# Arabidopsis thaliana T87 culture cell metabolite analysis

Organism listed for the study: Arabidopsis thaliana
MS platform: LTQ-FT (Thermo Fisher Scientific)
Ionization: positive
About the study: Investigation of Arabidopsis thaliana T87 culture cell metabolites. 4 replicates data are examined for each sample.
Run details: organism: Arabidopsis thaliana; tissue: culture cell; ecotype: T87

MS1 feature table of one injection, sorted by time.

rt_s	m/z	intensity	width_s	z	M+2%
381	833.314	2.4e4	5	-	-
381	417.153	1.0e4	5	-	-
381	457.115	4.8e4	12	-	-
381	446.187	4.7e4	13	-	-
381	478.213	1.9e4	9	-	-
381	439.135	1.5e4	10	-	-
381	434.179	1.0e4	9	-	-
382	959.285	3.5e4	15	-	-
382	227.559	3.0e4	12	-	-
382	651.247	2.1e4	7	-	-
383	294.263	4.3e4	10	-	-
383	245.089	1.8e4	7	-	-
383	227.560	1.7e4	6	-	-
383	506.172	1.4e4	8	-	-
384	490.167	4.8e4	9	-	-
384	781.260	2.9e4	9	-	-
384	245.088	1.9e4	8	-	-
384	245.086	1.5e4	17	-	-
384	564.269	7.9e3	8	-	-
385	518.172	2.7e4	8	-	-
385	266.232	2.0e4	19	-	-
385	245.090	1.1e4	7	-	-
387	702.267	5.4e4	5	-	-
387	381.074	2.2e4	8	-	-
388	388.182	2.5e4	8	-	-
388	416.140	2.3e4	9	-	-
389	287.162	2.5e4	20	-	-
389	611.204	1.4e4	7	-	-
390	649.160	2.5e4	6	-	-
391	705.186	1.5e4	5	-	-
391	286.113	1.4e4	5	-	-
392	307.043	3.0e4	7	-	-
392	249.204	9.8e3	20	-	-
392	293.061	2.7e4	8	-	-
392	252.217	2.3e4	9	-	-
392	1189.438	1.4e4	5	-	-
393	607.257	2.7e4	5	-	-
394	249.206	5.0e4	23	-	-
394	402.161	4.7e4	6	-	-
394	427.096	3.7e4	7	-	-
